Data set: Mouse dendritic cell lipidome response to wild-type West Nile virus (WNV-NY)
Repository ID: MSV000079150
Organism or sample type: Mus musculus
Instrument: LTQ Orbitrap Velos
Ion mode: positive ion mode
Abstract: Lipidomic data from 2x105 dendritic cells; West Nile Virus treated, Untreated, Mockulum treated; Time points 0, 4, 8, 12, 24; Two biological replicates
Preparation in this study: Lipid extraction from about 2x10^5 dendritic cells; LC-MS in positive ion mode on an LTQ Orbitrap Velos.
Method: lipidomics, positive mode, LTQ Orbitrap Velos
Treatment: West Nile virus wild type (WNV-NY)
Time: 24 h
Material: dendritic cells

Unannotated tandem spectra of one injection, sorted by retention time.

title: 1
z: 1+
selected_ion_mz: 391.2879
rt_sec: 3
Mz: [113.058,148.931,166.945,260.991,275.216,279.083,306.032,307.007,328.832,347.050,347.960,354.830,372.972,374.092]
intensity: [497,926,190,309,22,999,47,23,31,37,23,26,139,116]

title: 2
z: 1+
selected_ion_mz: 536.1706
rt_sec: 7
Mz: [149.046,167.057,221.086,223.066,225.045,239.096,281.053,299.064,326.967,341.021,344.979,355.073,359.031,415.040]
intensity: [590,241,101,94,64,90,485,999,48,65,349,30,152,191]

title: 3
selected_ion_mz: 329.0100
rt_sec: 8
Mz: [99.016,174.952,176.979,245.128,250.938,252.124,252.953,253.989,269.214,283.167,292.987,311.039,312.078,319.892]
intensity: [13,112,56,15,463,25,999,11,14,16,12,73,39,21]

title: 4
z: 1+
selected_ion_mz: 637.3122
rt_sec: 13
Mz: [120.838,230.117,240.196,242.038,307.227,337.025,393.090,469.120,525.184,572.321,581.247,610.006,630.948,637.310]
intensity: [10,10,12,11,11,39,144,19,310,12,999,10,10,156]

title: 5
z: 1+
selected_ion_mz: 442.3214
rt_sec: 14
Mz: [96.878,183.102,258.822,267.125,285.136,323.187,341.191,369.212,370.956,386.247,405.351,425.285]
intensity: [129,130,183,860,999,277,163,214,147,523,134,405]

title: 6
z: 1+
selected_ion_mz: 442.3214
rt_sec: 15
Mz: [267.032,285.149,326.329,341.166,345.169,379.236,386.269,395.946,397.218,397.955,424.043,425.210,426.166,432.874]
intensity: [13,51,17,999,13,85,22,59,351,37,91,130,15,14]

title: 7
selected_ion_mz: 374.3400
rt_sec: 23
Mz: [263.126,282.995,289.837,311.296,319.182,329.081,330.028,335.954,339.206,342.107,343.155,356.221,357.206,358.083]
intensity: [112,165,117,484,107,999,199,229,185,235,129,180,286,320]

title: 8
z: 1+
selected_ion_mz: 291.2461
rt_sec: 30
Mz: [135.129,185.166,191.060,221.106,229.039,231.145,245.294,255.175,259.176,263.231,264.123,273.174,274.203,275.151]
intensity: [157,151,91,415,106,165,170,92,186,127,102,999,679,469]

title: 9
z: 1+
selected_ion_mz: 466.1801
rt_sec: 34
Mz: [213.069,259.005,260.189,289.129,327.280,385.300,393.871,403.129,408.688,421.347,422.787,434.188,448.136,449.213]
intensity: [60,46,43,41,50,49,68,46,72,61,62,236,189,999]

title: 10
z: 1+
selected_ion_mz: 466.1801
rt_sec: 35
Mz: [258.117,258.954,385.425,386.343,403.488,409.354,410.182,434.200,437.184,438.239,448.251,449.204,454.551,457.861]
intensity: [49,46,44,36,73,41,84,436,41,41,312,999,64,52]

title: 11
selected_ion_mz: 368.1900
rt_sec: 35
Mz: [106.056,134.970,171.176,198.114,226.803,280.268,290.178,316.847,350.198]
intensity: [52,56,52,999,50,56,213,49,612]

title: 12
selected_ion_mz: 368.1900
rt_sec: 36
Mz: [198.026,211.260,290.210,305.180,306.241,308.231,309.901,323.169,323.856,327.006,332.269,336.259,350.174,351.309]
intensity: [333,41,136,59,43,80,87,75,57,58,77,54,999,224]

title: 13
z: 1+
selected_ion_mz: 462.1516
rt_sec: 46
Mz: [375.279,377.345,381.806,391.990,399.355,402.300,404.232,409.316,416.132,417.835,433.321,444.272,445.229,454.052]
intensity: [82,105,69,58,185,67,65,100,59,62,216,399,999,67]

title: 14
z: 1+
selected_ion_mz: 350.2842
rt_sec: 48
Mz: [194.159,220.158,234.150,245.199,264.993,273.178,278.273,287.186,290.258,292.227,296.270,306.268,332.304,333.248]
intensity: [123,138,228,141,130,246,147,223,755,986,122,151,999,588]

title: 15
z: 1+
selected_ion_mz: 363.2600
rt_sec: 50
Mz: [149.046,155.034,245.065,247.135,265.180,291.227,303.198,307.240,316.273,319.091,332.161,333.409,345.228,346.426]
intensity: [393,91,116,999,369,103,162,181,718,107,540,130,708,220]

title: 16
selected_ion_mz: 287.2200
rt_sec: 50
Mz: [97.006,98.985,125.001,151.160,160.978,162.975,177.069,202.923,213.054,222.971,224.967,259.115,269.153,270.188]
intensity: [43,48,117,16,113,65,999,18,15,95,178,20,15,24]

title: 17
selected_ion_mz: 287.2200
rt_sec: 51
Mz: [138.156,145.106,177.030,178.180,187.091,205.248,223.018,224.921,227.149,229.101,242.055,259.146,269.208,270.030]
intensity: [77,76,999,79,228,163,141,327,123,139,70,401,593,461]

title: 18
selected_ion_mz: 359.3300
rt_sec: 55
Mz: [261.285,271.276,278.293,287.238,294.227,296.273,298.228,314.238,315.911,324.284,327.167,331.327,341.253,342.147]
intensity: [44,61,65,61,67,306,51,999,51,46,41,60,196,130]

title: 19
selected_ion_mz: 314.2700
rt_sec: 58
Mz: [168.137,170.128,218.057,224.240,243.306,251.266,261.303,269.178,271.202,278.230,279.175,296.248,297.227,298.976]
intensity: [18,25,21,22,12,20,57,30,13,195,66,999,152,22]

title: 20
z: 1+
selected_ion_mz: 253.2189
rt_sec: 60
Mz: [111.135,123.090,135.142,141.121,147.136,175.003,177.059,193.151,195.099,197.047,207.175,217.272,221.204,235.180]
intensity: [47,45,23,126,21,31,21,43,27,49,192,227,27,999]

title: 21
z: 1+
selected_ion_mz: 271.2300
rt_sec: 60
Mz: [146.977,168.007,168.967,188.042,206.985,230.142,243.077,253.162]
intensity: [542,780,587,560,538,999,620,847]

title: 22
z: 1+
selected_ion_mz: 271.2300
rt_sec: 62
Mz: [168.793,185.041,199.205,211.046,217.136,221.186,235.177,236.090,239.225,243.166,253.230,254.299,255.021,259.139]
intensity: [56,56,252,255,98,84,281,58,331,97,999,119,51,65]

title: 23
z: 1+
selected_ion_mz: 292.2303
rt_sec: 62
Mz: [123.025,160.122,164.115,178.133,179.145,180.148,192.149,230.201,240.184,248.211,258.195,275.205,275.221,276.206]
intensity: [60,20,21,20,20,36,27,35,64,57,343,72,74,999]

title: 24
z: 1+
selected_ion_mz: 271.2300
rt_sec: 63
Mz: [122.146,181.073,185.206,197.170,199.113,201.209,213.853,215.120,221.170,227.207,229.204,231.835,253.150,255.302]
intensity: [90,207,111,126,171,157,74,298,101,81,171,104,999,84]

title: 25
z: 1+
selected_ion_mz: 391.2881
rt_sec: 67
Mz: [113.098,148.983,167.013,236.930,259.819,261.232,277.206,279.210,341.172,345.288,346.290,359.194,373.290,374.315]
intensity: [392,758,224,22,25,196,26,999,18,25,53,19,91,20]

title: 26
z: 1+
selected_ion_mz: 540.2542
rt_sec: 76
Mz: [179.048,181.028,201.104,313.123,331.133,369.186,377.095,387.196,409.121,433.158,439.132,465.184,495.195]
intensity: [15,12,13,28,149,197,109,355,296,512,82,808,999]

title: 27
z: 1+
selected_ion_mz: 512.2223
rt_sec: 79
Mz: [389.176,399.266,400.343,421.336,449.377,465.010,467.310,468.705,476.893,480.392,481.333,494.474,495.244,506.248]
intensity: [141,71,88,85,99,170,333,194,83,101,77,501,999,108]

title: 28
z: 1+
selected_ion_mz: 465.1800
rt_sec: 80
Mz: [113.001,117.011,147.022,175.016,181.027,195.043,213.054,259.015,331.133,369.186,377.094,387.196,433.158,447.174]
intensity: [93,234,98,86,91,217,502,439,999,111,324,227,470,70]

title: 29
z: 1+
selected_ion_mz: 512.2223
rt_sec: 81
Mz: [243.222,414.131,427.086,431.128,456.308,467.370,468.082,475.729,480.184,484.967,494.074,494.687,495.339,503.341]
intensity: [109,109,122,90,120,300,141,140,110,106,306,223,999,284]

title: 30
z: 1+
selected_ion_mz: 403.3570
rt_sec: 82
Mz: [195.164,298.280,315.325,316.297,317.004,319.215,329.233,339.387,346.287,358.208,367.357,371.296,385.316,387.355]
intensity: [51,42,37,999,88,38,49,38,36,45,36,99,285,30]

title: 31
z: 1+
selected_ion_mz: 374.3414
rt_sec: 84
Mz: [171.141,233.730,276.196,283.260,284.113,293.157,301.136,311.213,318.345,328.180,329.245,331.207,342.183,357.214]
intensity: [51,53,53,78,53,70,72,366,51,125,999,50,88,160]

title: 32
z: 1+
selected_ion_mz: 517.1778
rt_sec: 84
Mz: [409.178,455.139,487.166,517.177]
intensity: [123,131,40,999]

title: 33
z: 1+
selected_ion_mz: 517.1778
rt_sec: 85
Mz: [255.279,396.104,409.308,410.219,436.343,455.242,456.224,485.270,487.170,488.186,495.243,499.153,500.193,501.198]
intensity: [58,53,818,256,81,999,84,124,982,314,174,404,229,83]

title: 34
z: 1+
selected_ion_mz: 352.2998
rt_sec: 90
Mz: [101.136,218.075,222.126,278.236,282.057,289.286,294.287,307.291,317.315,320.320,321.115,334.227,335.225,343.967]
intensity: [180,192,175,219,208,161,999,499,159,291,270,779,891,156]

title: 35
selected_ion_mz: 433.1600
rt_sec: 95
Mz: [208.988,210.876,241.044,318.983,320.961,321.896,322.874,323.925,347.084,377.079,378.098,401.110,415.256,416.323]
intensity: [38,60,21,33,639,39,264,24,83,999,56,23,29,73]

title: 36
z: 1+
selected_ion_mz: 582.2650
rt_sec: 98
Mz: [249.802,298.957,331.133,369.186,377.093,387.196,405.179,409.120,410.670,433.157,439.132,465.184,495.194,513.407]
intensity: [21,20,111,199,77,376,20,268,25,456,82,830,999,24]

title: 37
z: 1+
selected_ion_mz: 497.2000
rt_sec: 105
Mz: [181.028,183.032,315.129,331.133,332.137,333.139,369.185,371.192,378.098,379.100,389.202,411.127,435.163,467.191]
intensity: [301,145,146,348,504,999,142,511,252,564,563,215,986,169]

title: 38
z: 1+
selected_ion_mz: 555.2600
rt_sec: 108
Mz: [308.362,309.298,393.214,428.421,444.867,472.539,493.822,495.304,496.171,497.171,526.796,533.937,538.208,546.687]
intensity: [35,32,70,87,34,41,32,221,415,999,34,86,46,215]

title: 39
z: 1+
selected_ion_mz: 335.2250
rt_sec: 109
Mz: [149.025,303.113,317.226,317.262]
intensity: [80,11,14,999]

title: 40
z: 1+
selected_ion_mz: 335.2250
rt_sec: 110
Mz: [113.133,148.964,195.151,204.991,221.194,223.036,223.947,261.160,277.242,290.158,303.249,304.326,317.224,318.278]
intensity: [36,261,28,482,19,259,19,77,38,23,24,18,999,78]

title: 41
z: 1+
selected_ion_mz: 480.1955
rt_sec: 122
Mz: [265.151,309.256,369.257,389.790,407.217,424.179,425.326,437.132,451.194,463.196,464.229]
intensity: [13,18,27,12,42,280,41,11,184,999,78]

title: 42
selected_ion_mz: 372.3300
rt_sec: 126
Mz: [128.984,242.192,260.125,295.175,309.331,312.216,316.157,317.066,327.113,340.177,341.224,354.216,355.193,356.129]
intensity: [163,171,321,181,276,190,189,291,999,216,126,430,652,895]

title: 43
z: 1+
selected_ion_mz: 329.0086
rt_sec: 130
Mz: [98.985,127.113,140.145,158.155,174.993,176.990,187.112,253.001,268.265,311.308]
intensity: [999,18,26,66,147,72,12,12,34,15]

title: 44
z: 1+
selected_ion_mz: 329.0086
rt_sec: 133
Mz: [174.989,176.965,212.997,251.021,251.732,252.947,255.251,257.269,268.315,269.151,293.121,297.296,311.215,320.093]
intensity: [96,56,21,437,14,999,22,16,24,23,22,13,102,16]

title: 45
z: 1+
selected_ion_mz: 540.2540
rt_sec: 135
Mz: [179.048,181.027,201.104,283.111,313.122,331.133,369.185,377.094,387.196,409.120,433.157,439.131,465.184,495.194]
intensity: [10,15,28,12,22,144,219,122,384,284,495,94,810,999]

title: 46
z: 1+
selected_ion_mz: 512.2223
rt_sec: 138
Mz: [427.051,449.291,450.202,453.226,454.388,455.236,467.359,480.252,481.271,483.499,489.969,494.174,495.290,503.594]
intensity: [411,259,170,272,228,208,464,374,176,170,207,999,718,522]

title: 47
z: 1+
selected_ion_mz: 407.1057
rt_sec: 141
Mz: [147.009,177.074,320.963,347.181,349.370,351.005,352.041,362.150,377.049,389.189,390.124]
intensity: [10,97,51,24,12,999,27,11,136,44,14]

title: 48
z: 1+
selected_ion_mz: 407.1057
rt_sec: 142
Mz: [147.049,177.067,321.154,347.089,351.027,352.087,377.064,389.329,390.337]
intensity: [15,68,57,10,999,23,121,23,13]

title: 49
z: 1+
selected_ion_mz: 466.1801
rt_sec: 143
Mz: [214.166,388.256,403.270,408.274,409.140,410.206,421.394,422.261,431.432,434.271,435.210,448.154,449.163,449.885]
intensity: [24,68,69,31,197,428,56,38,32,330,94,189,999,48]

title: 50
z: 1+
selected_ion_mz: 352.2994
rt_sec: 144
Mz: [104.001,117.011,123.986,147.022,175.015,263.835,292.024,322.035,324.054,334.190]
intensity: [253,999,241,526,382,285,259,870,322,266]

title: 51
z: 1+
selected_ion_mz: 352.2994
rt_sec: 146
Mz: [165.134,178.036,278.213,282.249,289.250,292.786,294.305,305.286,306.259,320.344,322.267,334.238,335.262,343.130]
intensity: [62,117,69,70,91,56,999,101,70,95,236,326,451,186]

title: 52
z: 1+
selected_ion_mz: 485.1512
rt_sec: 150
Mz: [218.276,395.938,411.261,413.003,425.433,427.439,455.273,456.032,467.435,468.424,472.854,476.204,476.856,485.148]
intensity: [21,12,13,24,15,27,245,73,55,110,17,29,30,999]

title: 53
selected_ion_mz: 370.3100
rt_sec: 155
Mz: [253.119,282.059,293.210,295.064,312.240,314.162,325.247,327.216,328.087,338.212,352.238,353.234,362.251,370.305]
intensity: [246,164,282,179,158,623,999,163,544,183,504,874,153,249]

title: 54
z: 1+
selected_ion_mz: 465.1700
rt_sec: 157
Mz: [147.118,213.055,229.003,259.016,275.010,276.014,277.015,331.134,352.045,353.047,408.108,409.111,433.154,465.174]
intensity: [38,34,32,48,166,144,271,47,95,155,321,990,48,999]

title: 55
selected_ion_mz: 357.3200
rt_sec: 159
Mz: [115.017,155.146,172.110,226.992,245.230,269.002,284.716,294.217,312.237,312.878,325.252,339.306,340.185,341.295]
intensity: [12,22,24,15,61,21,12,110,999,83,42,140,75,22]

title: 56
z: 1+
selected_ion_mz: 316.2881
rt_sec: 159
Mz: [90.883,96.923,124.048,226.088,256.099,263.976,284.093,298.213]
intensity: [57,48,62,241,999,61,368,118]

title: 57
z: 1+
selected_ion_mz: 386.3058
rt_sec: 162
Mz: [255.233,259.128,276.246,287.313,292.275,293.221,294.219,305.304,323.230,331.272,341.181,341.887,368.350,369.317]
intensity: [140,70,442,70,118,56,132,232,999,79,413,60,208,165]

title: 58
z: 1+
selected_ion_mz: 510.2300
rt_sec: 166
Mz: [366.024,395.367,409.143,428.092,429.299,447.134,463.334,464.334,465.268,466.247,478.304,492.371,493.444,502.412]
intensity: [36,26,28,59,24,31,23,162,999,29,191,137,117,36]

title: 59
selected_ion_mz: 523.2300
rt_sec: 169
Mz: [108.045,171.963,392.026,407.106,412.048,430.972,452.888,463.167,505.107]
intensity: [999,34,37,448,85,35,38,277,206]

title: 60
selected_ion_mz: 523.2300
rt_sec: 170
Mz: [201.215,202.082,438.930,451.083,463.138,467.136,505.116,506.189,511.767,514.389]
intensity: [13,11,12,13,999,11,411,111,15,12]
